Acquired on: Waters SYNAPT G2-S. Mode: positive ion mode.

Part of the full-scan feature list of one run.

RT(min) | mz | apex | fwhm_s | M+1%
12.71 | 734.378 | 6.5e2 | 43 | -
12.71 | 809.453 | 6.1e2 | 20 | -
12.71 | 332.331 | 6.1e2 | 53 | -
12.71 | 226.160 | 5.8e2 | 84 | -
12.71 | 559.316 | 5.7e2 | 40 | -
12.71 | 756.391 | 5.0e2 | 25 | -
12.71 | 591.651 | 4.7e2 | 20 | -
12.71 | 749.946 | 4.3e2 | 20 | -
12.71 | 771.962 | 3.6e2 | 16 | -
12.77 | 669.379 | 1.4e3 | 23 | 67
12.77 | 742.361 | 1.4e3 | 23 | 50
12.77 | 728.334 | 1.3e3 | 49 | 87
12.77 | 713.406 | 1.3e3 | 23 | 77
12.77 | 786.386 | 1.0e3 | 32 | 93
12.77 | 683.907 | 8.4e2 | 17 | -
12.77 | 724.954 | 7.7e2 | 15 | -
12.77 | 680.927 | 7.5e2 | 20 | -
12.77 | 666.901 | 7.1e2 | 23 | -
12.77 | 381.109 | 6.6e2 | 143 | -
12.77 | 736.824 | 6.2e2 | 25 | -
12.77 | 690.350 | 6.0e2 | 35 | -
12.77 | 712.360 | 5.8e2 | 15 | 72
12.77 | 727.432 | 5.7e2 | 36 | 125
12.77 | 688.915 | 5.6e2 | 33 | 71
12.77 | 151.123 | 5.5e2 | 140 | -
12.77 | 130.066 | 5.4e2 | 148 | -
12.77 | 535.324 | 5.1e2 | 45 | -
12.77 | 623.376 | 5.0e2 | 43 | -
12.77 | 677.865 | 5.0e2 | 20 | -
12.77 | 165.102 | 3.3e2 | 28 | -
12.83 | 647.369 | 1.3e3 | 20 | 71
12.83 | 706.322 | 1.3e3 | 20 | 44
12.83 | 625.351 | 1.1e3 | 33 | 77
12.83 | 655.355 | 9.3e2 | 20 | -
12.83 | 684.310 | 8.5e2 | 33 | 84
12.83 | 603.341 | 8.3e2 | 40 | 77
12.83 | 636.899 | 7.7e2 | 20 | 108
12.83 | 658.914 | 7.0e2 | 28 | 113
12.83 | 644.890 | 6.9e2 | 28 | -
12.83 | 614.889 | 6.7e2 | 20 | -
12.83 | 661.399 | 4.9e2 | 25 | -
12.91 | 333.095 | 1.2e3 | 208 | -
12.91 | 625.358 | 1.2e3 | 36 | 70
12.91 | 698.335 | 1.1e3 | 43 | 70
12.91 | 537.304 | 1.0e3 | 28 | -
12.91 | 691.391 | 9.7e2 | 49 | -
12.91 | 676.324 | 9.2e2 | 32 | -
12.91 | 581.828 | 7.6e2 | 16 | -
12.91 | 632.299 | 7.4e2 | 16 | -
12.91 | 611.323 | 7.4e2 | 32 | -
12.91 | 559.817 | 7.3e2 | 33 | -
12.91 | 633.344 | 7.1e2 | 20 | -
12.91 | 817.322 | 6.9e2 | 23 | -
12.91 | 662.295 | 6.6e2 | 32 | -
12.91 | 507.298 | 6.5e2 | 45 | -
12.91 | 566.257 | 6.5e2 | 25 | -
12.91 | 530.220 | 5.8e2 | 33 | -
12.91 | 175.132 | 5.4e2 | 96 | -
12.91 | 573.342 | 5.2e2 | 16 | -
12.91 | 639.880 | 5.1e2 | 41 | -
12.91 | 845.370 | 5.0e2 | 43 | -
12.91 | 596.261 | 4.8e2 | 35 | -
12.91 | 356.190 | 4.6e2 | 101 | -
12.91 | 163.123 | 4.5e2 | 16 | -
12.91 | 227.127 | 4.4e2 | 32 | -
12.91 | 640.284 | 4.2e2 | 36 | -
12.97 | 515.289 | 7.6e2 | 32 | -
12.97 | 493.276 | 7.3e2 | 28 | -
12.97 | 483.179 | 6.9e2 | 21 | -
12.97 | 588.273 | 5.0e2 | 23 | -
12.97 | 485.292 | 4.9e2 | 25 | -
12.97 | 355.283 | 4.7e2 | 56 | -
12.97 | 801.347 | 4.6e2 | 28 | -
12.97 | 150.977 | 3.8e2 | 28 | -
12.97 | 610.283 | 3.6e2 | 20 | -
13.05 | 138.103 | 1.3e3 | 224 | -
13.05 | 471.264 | 8.4e2 | 16 | 51
13.05 | 164.119 | 6.9e2 | 40 | -
13.05 | 522.232 | 6.0e2 | 28 | -
13.05 | 449.251 | 4.2e2 | 20 | -
13.10 | 180.113 | 5.6e2 | 25 | -
13.10 | 191.129 | 4.4e2 | 25 | -
13.10 | 168.114 | 3.8e2 | 28 | -
13.18 | 259.916 | 7.6e2 | 32 | -
13.18 | 107.061 | 7.5e2 | 25 | -
13.18 | 190.134 | 3.1e2 | 40 | -
13.24 | 122.097 | 1.7e3 | 232 | -
13.24 | 139.915 | 1.3e3 | 20 | -
13.24 | 164.128 | 1.2e3 | 28 | -
13.24 | 290.074 | 1.1e3 | 60 | -
13.24 | 110.072 | 1.0e3 | 65 | -
13.24 | 835.755 | 9.9e2 | 17 | -
13.24 | 421.146 | 9.6e2 | 96 | -
13.24 | 178.123 | 6.4e2 | 32 | -
13.24 | 292.073 | 6.0e2 | 37 | -
13.24 | 463.877 | 5.7e2 | 20 | -
13.24 | 123.941 | 5.5e2 | 25 | -
13.24 | 688.736 | 4.5e2 | 33 | -
13.30 | 494.809 | 1.8e3 | 17 | -
13.30 | 698.769 | 1.8e3 | 12 | -
